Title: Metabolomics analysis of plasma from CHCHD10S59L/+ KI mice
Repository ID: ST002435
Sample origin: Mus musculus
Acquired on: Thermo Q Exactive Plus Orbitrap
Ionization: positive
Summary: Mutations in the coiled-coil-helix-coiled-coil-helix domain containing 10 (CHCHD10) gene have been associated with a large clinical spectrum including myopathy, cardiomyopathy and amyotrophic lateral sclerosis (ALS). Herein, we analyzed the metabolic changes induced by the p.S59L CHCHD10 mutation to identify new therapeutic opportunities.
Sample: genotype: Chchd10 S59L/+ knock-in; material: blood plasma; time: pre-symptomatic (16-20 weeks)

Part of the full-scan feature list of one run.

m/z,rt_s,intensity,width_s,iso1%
130.159,188,4.1e5,3,-
332.241,188,3.7e5,2,-
501.243,188,3.6e5,7,-
740.719,188,3.4e5,2,-
165.047,189,1.3e6,3,-
128.062,189,1.1e6,10,-
237.092,189,6.1e5,3,-
153.070,189,5.1e5,5,-
239.006,189,4.6e5,7,-
61.041,189,1.9e6,1,-
151.116,189,7.4e5,41,-
168.039,189,7.3e5,8,-
238.390,189,5.9e5,3,-
182.063,190,9.4e5,3,-
312.144,190,7.6e5,6,-
280.120,190,6.8e5,7,-
275.192,190,6.0e5,6,-
213.160,190,5.7e5,5,-
154.078,190,5.4e5,7,-
210.058,190,1.9e6,9,-
231.134,190,1.1e6,5,-
141.010,190,1.0e6,4,-
237.811,190,6.9e5,4,-
59.774,190,5.4e5,10,-
391.285,190,5.4e5,14,-
59.277,190,4.0e5,9,-
321.164,190,3.9e5,14,-
115.054,190,1.6e6,6,-
240.000,190,9.7e5,7,-
191.044,190,7.1e5,8,-
67.055,190,4.8e5,3,-
237.624,190,3.3e5,8,-
165.010,191,1.8e6,9,-
238.579,191,4.4e5,9,-
167.044,191,4.2e5,9,-
167.007,191,7.1e5,6,-
321.144,191,1.4e6,10,-
116.062,191,1.0e6,4,-
373.159,191,7.5e5,10,-
143.086,191,6.6e5,3,-
445.217,191,6.3e5,13,-
95.086,191,4.5e5,3,-
118.066,191,4.5e5,11,-
165.028,191,1.0e6,8,-
129.070,191,6.7e5,9,-
67.055,191,6.4e5,1,-
123.100,191,4.6e5,3,-
222.081,191,3.6e5,2,-
166.042,192,2.1e6,10,-
154.023,192,8.5e5,8,-
350.154,192,6.9e5,10,-
164.035,192,4.9e5,3,-
143.008,192,3.4e5,4,-
416.173,192,1.2e6,10,-
124.087,192,6.3e5,154,-
237.998,193,7.8e5,3,-
238.390,193,6.8e5,5,-
138.995,193,6.1e5,13,-
571.431,193,5.9e5,1,-
137.015,193,5.8e5,3,-
239.201,193,4.7e5,5,-
132.066,194,5.6e5,3,-
387.175,194,4.8e5,2,-
237.808,194,5.2e5,3,-
390.194,194,1.9e6,10,-
165.047,194,1.5e6,6,-
74.061,194,8.4e5,222,-
375.175,194,4.6e5,9,-
114.067,194,3.8e5,27,-
189.047,194,2.3e6,10,-
240.196,194,8.6e5,7,-
740.831,194,3.9e5,2,-
98.985,195,3.4e5,4,-
391.186,195,4.2e5,4,-
256.264,195,3.8e5,5,-
392.209,195,3.4e5,7,-
118.066,195,3.3e5,3,-
61.041,195,1.9e6,2,-
361.159,196,9.6e5,10,-
149.024,196,5.2e5,242,-
342.141,196,5.1e5,6,-
102.056,196,3.7e5,2,-
238.002,196,1.6e6,4,-
238.201,196,6.1e5,4,-
239.997,196,5.5e5,5,-
377.154,196,3.3e5,11,-
194.118,196,6.1e5,161,-
223.989,196,3.4e5,37,-
104.071,196,3.3e5,165,-
377.190,196,3.2e5,2,-
74.097,197,1.9e6,3,-
331.148,197,5.3e5,9,-
333.164,197,4.0e5,4,-
307.128,197,1.6e6,8,21
348.147,197,6.9e5,21,-
123.100,197,3.4e5,63,-
215.085,197,3.3e5,4,-
373.159,197,3.2e5,3,-
70.066,197,6.4e5,32,-
391.206,198,1.2e6,10,-
